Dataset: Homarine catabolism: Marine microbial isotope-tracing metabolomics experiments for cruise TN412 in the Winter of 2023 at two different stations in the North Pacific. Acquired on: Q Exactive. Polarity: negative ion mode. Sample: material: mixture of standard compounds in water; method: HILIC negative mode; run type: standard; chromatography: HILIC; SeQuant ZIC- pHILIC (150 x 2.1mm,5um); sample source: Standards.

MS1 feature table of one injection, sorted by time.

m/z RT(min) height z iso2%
318.061 9.82 3.9e4 - -
257.939 9.83 3.9e4 - -
134.894 9.87 1.7e5 - -
61.036 9.87 7.3e4 - -
170.832 9.87 5.5e4 - -
134.981 9.87 3.6e4 - -
136.891 9.88 5.4e4 - -
208.934 9.90 1.1e5 - -
96.969 9.91 1.6e5 - -
123.901 9.91 4.0e4 - -
146.054 9.91 3.9e4 - -
214.081 9.93 1.3e5 - -
146.024 9.96 3.6e4 - -
120.019 9.97 5.3e4 - -
212.236 9.97 4.0e4 - -
203.093 9.97 3.6e4 - -
138.030 9.99 5.5e4 - -
309.043 9.99 4.6e4 - -
72.008 9.99 4.1e4 - -
76.987 10.00 1.3e5 - -
214.080 10.00 1.2e5 - -
79.956 10.00 8.7e4 - -
61.027 10.00 8.3e4 - -
155.017 10.00 5.5e4 - -
242.104 10.00 3.7e4 - -
112.039 10.00 3.7e4 - -
175.999 10.02 8.4e4 - -
183.067 10.02 5.5e4 - -
142.040 10.02 3.9e4 - -
76.003 10.04 5.1e4 - -
209.975 10.04 4.6e4 - -
61.115 10.07 1.9e5 - -
193.997 10.07 1.1e5 - -
327.983 10.07 5.4e4 - -
157.011 10.07 4.2e4 - -
96.959 10.08 4.5e4 - -
239.140 10.08 4.1e4 - -
375.108 10.10 3.0e5 1 -
61.001 10.11 3.9e5 - -
578.187 10.11 2.5e5 1 -
257.939 10.11 4.3e4 - -
107.049 10.11 4.2e4 - -
391.571 10.13 4.0e5 - -
61.002 10.13 1.4e5 - -
181.046 10.13 1.1e5 - -
202.072 10.13 1.1e5 - -
139.050 10.13 6.8e4 - -
122.071 10.13 5.5e4 - -
191.093 10.13 5.4e4 - -
174.066 10.13 4.9e4 - -
110.024 10.13 4.1e4 - -
101.023 10.14 1.7e5 - -
115.002 10.16 3.5e4 - -
203.093 10.17 4.7e4 - -
158.071 10.17 4.6e4 - -
107.037 10.17 4.4e4 - -
188.057 10.17 4.1e4 - -
142.040 10.17 3.8e4 - -
262.093 10.21 3.8e5 - -
227.045 10.21 2.4e5 2 -
392.073 10.21 1.5e5 2 -
194.905 10.21 1.2e5 - -
322.114 10.21 9.1e4 - -
423.162 10.21 6.7e4 - -
61.004 10.21 4.0e4 - -
212.131 10.21 3.9e4 - -
459.139 10.22 6.7e4 - -
166.061 10.24 4.5e4 - -
87.019 10.24 4.1e4 - -
263.097 10.25 5.1e4 - -
268.071 10.25 4.6e4 - -
174.954 10.25 3.9e4 - -
304.104 10.27 1.3e5 - -
486.158 10.27 1.2e5 - -
133.984 10.27 4.2e4 - -
173.957 10.28 5.5e4 - -
178.061 10.30 3.5e4 - -
220.083 10.31 3.9e4 - -
158.046 10.33 6.6e4 - -
79.029 10.33 5.6e4 - -
115.029 10.33 4.7e4 - -
230.105 10.33 4.1e4 - -
137.046 10.33 4.0e4 - -
225.089 10.34 5.1e4 - -
129.003 10.34 4.9e4 - -
257.939 10.36 3.7e4 - -
61.017 10.39 3.1e5 - -
559.199 10.44 7.7e4 - -
157.011 10.44 5.9e4 - -
389.130 10.45 1.8e5 - -
275.075 10.45 1.1e5 - -
61.037 10.45 5.1e4 - -
242.104 10.45 3.5e4 - -
75.007 10.47 2.6e5 - -
165.077 10.47 7.3e4 - -
72.008 10.47 5.3e4 - -
100.003 10.47 5.1e4 - -
162.078 10.47 4.9e4 - -
148.062 10.47 4.4e4 - -
147.030 10.47 3.8e4 - -
316.088 10.48 1.1e5 - -
79.029 10.48 4.8e4 - -
175.009 10.48 4.3e4 - -
101.034 10.48 3.9e4 - -
78.918 10.48 3.7e4 - -
165.040 10.48 3.5e4 - -
211.912 10.50 5.6e4 - -
212.235 10.50 5.1e4 - -
275.062 10.51 8.9e4 - -
289.070 10.51 8.3e4 - -
256.236 10.51 4.7e4 - -
112.998 10.51 3.9e4 - -
211.277 10.51 3.6e4 - -
235.121 10.51 3.6e4 - -
66.008 10.53 2.5e5 - -
158.046 10.53 4.0e4 - -
107.024 10.54 1.5e5 - -
76.987 10.54 1.1e5 - -
72.992 10.54 5.6e4 - -
95.060 10.54 4.0e4 - -
180.957 10.56 4.9e4 - -
155.035 10.56 3.8e4 - -
115.029 10.56 3.7e4 - -
148.112 10.60 4.0e4 - -
61.001 10.62 4.1e5 - -
61.115 10.63 1.6e5 - -
322.114 10.63 5.6e4 - -
239.140 10.63 4.0e4 - -
279.095 10.65 8.0e4 - -
240.034 10.66 3.6e4 - -
168.077 10.68 5.9e4 - -
61.043 10.68 5.2e4 - -
151.039 10.68 4.9e4 - -
459.139 10.68 4.2e4 - -
216.018 10.68 3.7e4 - -
61.036 10.69 8.7e4 - -
77.005 10.69 8.6e4 - -
663.284 10.69 6.3e4 - -
147.030 10.69 3.9e4 - -
200.041 10.71 1.1e5 - -
182.043 10.71 9.9e4 - -
149.027 10.72 2.4e5 - -
421.194 10.74 5.4e4 - -
212.018 10.75 3.9e4 - -
66.008 10.77 2.0e5 - -
76.987 10.77 1.6e5 - -
158.046 10.77 6.2e4 - -
127.050 10.77 6.0e4 - -
79.029 10.77 5.2e4 - -
337.906 10.77 4.0e4 - -
117.045 10.77 3.7e4 - -
283.630 10.77 3.6e4 - -
242.104 10.79 4.6e4 - -
61.001 10.80 2.1e5 - -
217.048 10.82 3.0e5 - -
78.918 10.82 3.9e4 - -
244.067 10.83 1.8e5 - -
88.039 10.83 1.5e5 - -
221.051 10.83 1.2e5 - -
61.004 10.83 5.9e4 - -
371.137 10.83 5.1e4 - -
219.045 10.85 1.2e5 - -
94.003 10.85 4.8e4 - -
237.029 10.85 3.6e4 - -
122.035 10.86 2.6e5 - -
203.053 10.86 9.4e4 - -
171.516 10.86 7.8e4 - -
366.022 10.86 7.7e4 - -
384.020 10.86 6.5e4 - -
243.033 10.86 5.1e4 - -
526.119 10.86 4.8e4 - -
121.051 10.88 3.2e5 - -
66.008 10.88 3.2e5 - -
108.019 10.88 1.9e5 - -
69.008 10.88 1.2e5 - -
191.093 10.89 3.8e4 - -
214.080 10.91 1.5e5 - -
183.075 10.91 5.4e4 - -
212.132 10.91 4.0e4 - -
256.236 10.91 4.0e4 - -
228.088 10.95 4.6e4 - -
188.093 10.97 3.5e4 - -
89.013 10.98 1.1e5 - -
61.027 10.98 7.5e4 - -
115.029 10.98 5.4e4 - -
100.003 10.98 4.9e4 - -
125.004 11.00 4.8e4 - -
306.087 11.02 5.5e4 - -
72.992 11.02 4.8e4 - -
72.008 11.02 4.7e4 - -
212.236 11.03 4.6e4 - -
549.180 11.03 4.4e4 - -
126.011 11.03 4.4e4 - -
189.078 11.05 1.4e5 - -
187.062 11.05 1.0e5 - -
161.046 11.05 9.6e4 - -
114.018 11.05 8.3e4 - -
174.066 11.05 5.5e4 - -
137.046 11.05 5.1e4 - -
221.990 11.05 4.3e4 - -
